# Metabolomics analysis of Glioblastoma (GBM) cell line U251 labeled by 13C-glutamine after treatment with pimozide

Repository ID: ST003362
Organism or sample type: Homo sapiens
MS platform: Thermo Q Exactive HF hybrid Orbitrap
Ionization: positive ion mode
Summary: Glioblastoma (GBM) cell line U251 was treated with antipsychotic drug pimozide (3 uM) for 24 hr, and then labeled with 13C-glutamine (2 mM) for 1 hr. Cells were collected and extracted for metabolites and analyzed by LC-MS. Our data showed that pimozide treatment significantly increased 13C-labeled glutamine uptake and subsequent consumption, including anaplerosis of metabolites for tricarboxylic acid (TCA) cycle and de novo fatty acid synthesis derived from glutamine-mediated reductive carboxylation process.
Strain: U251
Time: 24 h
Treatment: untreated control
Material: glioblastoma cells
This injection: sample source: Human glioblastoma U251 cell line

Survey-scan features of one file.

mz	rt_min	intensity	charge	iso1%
86.505	22.13	1.9e5	-	-
96.972	22.13	1.8e5	-	-
333.936	22.13	1.8e5	-	-
315.928	22.13	1.8e5	-	-
117.523	22.13	1.7e5	-	-
147.952	22.13	1.6e5	-	-
195.993	22.13	5.8e5	-	-
146.019	22.13	2.2e5	-	-
226.012	22.13	1.8e5	-	-
190.978	22.13	1.7e5	-	-
232.727	22.13	1.7e5	-	-
131.533	22.13	1.7e5	-	-
164.029	22.13	1.7e5	-	-
167.013	22.13	1.6e5	-	-
154.967	22.13	4.0e5	-	-
160.972	22.13	2.0e5	-	-
89.071	22.14	1.6e5	-	-
74.060	22.15	5.3e5	-	-
126.972	22.16	1.6e5	-	-
348.069	22.18	1.6e5	-	-
131.930	22.21	3.0e5	-	-
172.956	22.22	4.5e5	-	-
69.045	22.29	2.8e5	-	-
87.004	22.31	1.7e5	-	-
84.081	22.35	2.9e5	1	4
69.045	22.37	2.9e5	-	-
123.964	22.41	1.6e5	-	-
371.314	22.44	2.8e5	-	-
74.096	22.44	2.7e5	-	-
393.292	22.44	1.8e5	-	-
121.966	22.47	3.4e5	-	-
87.004	22.49	3.0e5	-	-
84.081	22.49	2.7e5	-	-
97.969	22.49	1.2e6	1	1
103.955	22.49	4.8e5	-	-
105.954	22.49	2.2e5	-	-
89.507	22.49	2.0e5	-	-
154.990	22.54	5.4e5	-	-
138.995	22.54	4.5e5	-	-
111.984	22.54	3.4e5	-	-
69.045	22.62	2.8e5	-	-
172.977	22.64	7.6e5	-	-
301.904	22.64	3.8e5	-	-
97.514	22.64	3.5e5	-	-
315.919	22.64	1.9e5	-	-
195.005	22.64	4.0e5	-	-
287.888	22.64	3.2e5	-	-
332.922	22.64	2.1e5	1	33
110.020	22.65	1.1e6	-	-
180.989	22.65	2.6e5	-	-
319.914	22.65	1.7e5	-	-
318.906	22.66	2.1e5	-	-
171.989	22.67	2.9e5	-	-
114.947	22.67	2.2e5	-	-
190.987	22.67	1.7e5	-	-
191.971	22.67	3.0e5	-	-
153.979	22.67	8.8e5	1	4
99.014	22.67	3.6e5	-	-
72.937	22.69	1.9e5	-	-
158.961	22.69	1.9e5	-	-
139.963	22.69	3.0e5	1	5
328.914	22.69	1.5e5	-	-
156.978	22.70	5.7e5	-	-
200.972	22.70	4.0e5	-	-
305.899	22.71	1.9e5	-	-
132.958	22.72	4.3e5	-	-
131.974	22.72	3.6e5	-	-
111.968	22.72	2.4e5	-	-
69.045	22.75	2.7e5	-	-
84.081	22.80	2.6e5	1	4
89.507	22.80	1.6e5	-	-
87.004	22.85	2.1e5	-	-
74.096	22.88	2.3e5	-	-
69.045	23.02	3.0e5	-	-
74.096	23.12	2.2e5	-	-
74.096	23.19	2.1e5	-	-
74.096	23.21	2.0e5	-	-
84.081	23.25	2.2e5	-	-
84.081	23.29	2.7e5	-	-
74.096	23.34	2.2e5	-	-
74.096	23.56	2.4e5	-	-
84.081	23.66	2.8e5	-	-
74.096	23.67	2.2e5	-	-
74.096	23.81	2.3e5	-	-
74.096	23.85	2.3e5	-	-
74.096	23.97	2.2e5	-	-
74.096	24.05	2.3e5	-	-
74.096	24.08	2.3e5	1	4
84.081	24.16	2.8e5	-	-
84.081	24.29	2.8e5	-	-
74.096	24.32	2.4e5	-	-
74.096	24.47	2.3e5	-	-
74.096	24.58	2.3e5	-	-
74.096	24.64	2.3e5	-	-
